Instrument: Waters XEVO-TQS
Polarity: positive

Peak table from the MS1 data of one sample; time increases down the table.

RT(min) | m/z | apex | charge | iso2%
3.76 | 165.193 | 2.3e6 | - | -
3.79 | 140.090 | 9.3e6 | - | -
3.79 | 200.222 | 3.1e6 | - | -
3.79 | 284.877 | 3.1e6 | - | -
3.79 | 235.378 | 2.1e6 | - | -
3.86 | 234.418 | 3.0e6 | - | -
3.86 | 158.085 | 2.6e6 | - | -
3.86 | 158.213 | 2.6e6 | - | -
3.89 | 59.203 | 3.3e7 | - | -
3.89 | 58.755 | 3.1e7 | - | -
3.89 | 59.267 | 3.0e7 | - | -
3.89 | 59.908 | 2.8e7 | - | -
3.89 | 60.164 | 2.5e7 | - | -
3.89 | 60.228 | 2.2e7 | - | -
3.89 | 59.587 | 2.0e7 | - | -
3.89 | 59.459 | 1.4e7 | - | -
3.89 | 56.129 | 8.0e6 | - | -
3.89 | 55.937 | 7.6e6 | - | -
3.89 | 144.316 | 7.2e6 | - | -
3.89 | 55.745 | 7.0e6 | - | -
3.89 | 222.187 | 5.1e6 | - | -
3.89 | 198.686 | 4.6e6 | - | -
3.89 | 143.356 | 4.3e6 | - | -
3.89 | 83.284 | 3.6e6 | - | -
3.89 | 61.253 | 3.3e6 | - | -
3.89 | 83.092 | 3.0e6 | - | -
3.89 | 60.612 | 2.9e6 | - | -
3.89 | 197.021 | 2.8e6 | - | -
3.89 | 129.139 | 2.6e6 | - | -
3.89 | 337.511 | 2.4e6 | - | -
3.89 | 60.548 | 2.4e6 | - | -
3.89 | 284.813 | 2.3e6 | - | -
3.93 | 60.100 | 2.7e7 | - | -
3.93 | 59.715 | 2.6e7 | - | -
3.93 | 59.651 | 2.6e7 | - | -
3.93 | 58.563 | 1.8e7 | - | -
3.93 | 179.538 | 1.6e7 | - | -
3.93 | 181.523 | 1.3e7 | - | -
3.93 | 56.001 | 8.7e6 | - | -
3.93 | 179.602 | 8.7e6 | - | -
3.93 | 56.257 | 7.4e6 | - | -
3.93 | 58.434 | 6.5e6 | - | -
3.93 | 222.251 | 6.0e6 | - | -
3.93 | 222.059 | 5.5e6 | - | -
3.93 | 60.932 | 4.3e6 | - | -
3.93 | 144.188 | 4.1e6 | - | -
3.93 | 82.836 | 4.0e6 | - | -
3.93 | 150.400 | 3.7e6 | - | -
3.93 | 150.464 | 3.2e6 | - | -
3.93 | 188.375 | 3.0e6 | - | -
3.93 | 221.611 | 2.9e6 | - | -
3.93 | 83.348 | 2.9e6 | - | -
3.93 | 199.582 | 2.8e6 | - | -
3.93 | 177.937 | 2.7e6 | - | -
3.93 | 83.156 | 2.4e6 | - | -
3.93 | 268.484 | 2.4e6 | - | -
3.96 | 58.947 | 3.6e7 | - | -
3.96 | 58.883 | 3.6e7 | - | -
3.96 | 58.819 | 3.4e7 | - | -
3.96 | 59.331 | 3.2e7 | - | -
3.96 | 58.627 | 2.9e7 | - | -
3.96 | 59.779 | 2.5e7 | - | -
3.96 | 59.395 | 2.5e7 | - | -
3.96 | 60.292 | 2.0e7 | - | -
3.96 | 60.356 | 1.8e7 | - | -
3.96 | 145.469 | 1.6e7 | - | -
3.96 | 59.523 | 1.5e7 | - | -
3.96 | 58.499 | 1.3e7 | - | -
3.96 | 56.193 | 7.8e6 | - | -
3.96 | 55.681 | 7.0e6 | - | -
3.96 | 56.321 | 6.9e6 | - | -
3.96 | 55.552 | 6.6e6 | - | -
3.96 | 55.616 | 6.4e6 | - | -
3.96 | 180.371 | 6.0e6 | - | -
3.96 | 58.370 | 5.0e6 | - | -
3.96 | 221.931 | 4.7e6 | - | -
3.96 | 56.385 | 3.9e6 | - | -
3.96 | 60.740 | 3.6e6 | - | -
3.96 | 55.488 | 3.6e6 | - | -
3.96 | 128.755 | 2.8e6 | - | -
3.96 | 285.069 | 2.8e6 | - | -
3.96 | 83.028 | 2.7e6 | - | -
3.96 | 158.149 | 2.5e6 | - | -
3.96 | 205.281 | 2.4e6 | - | -
3.96 | 58.242 | 2.4e6 | - | -
3.96 | 280.138 | 2.2e6 | - | -
3.99 | 59.075 | 3.8e7 | - | -
3.99 | 59.139 | 3.5e7 | - | -
3.99 | 60.036 | 2.9e7 | - | -
3.99 | 56.065 | 9.1e6 | - | -
3.99 | 145.533 | 8.4e6 | - | -
3.99 | 60.420 | 7.9e6 | - | -
3.99 | 147.454 | 7.5e6 | - | -
3.99 | 55.809 | 7.4e6 | - | -
3.99 | 199.006 | 6.6e6 | - | -
3.99 | 199.198 | 5.6e6 | - | -
3.99 | 128.498 | 4.5e6 | - | -
3.99 | 222.123 | 3.9e6 | - | -
3.99 | 58.306 | 3.8e6 | - | -
3.99 | 60.484 | 2.9e6 | - | -
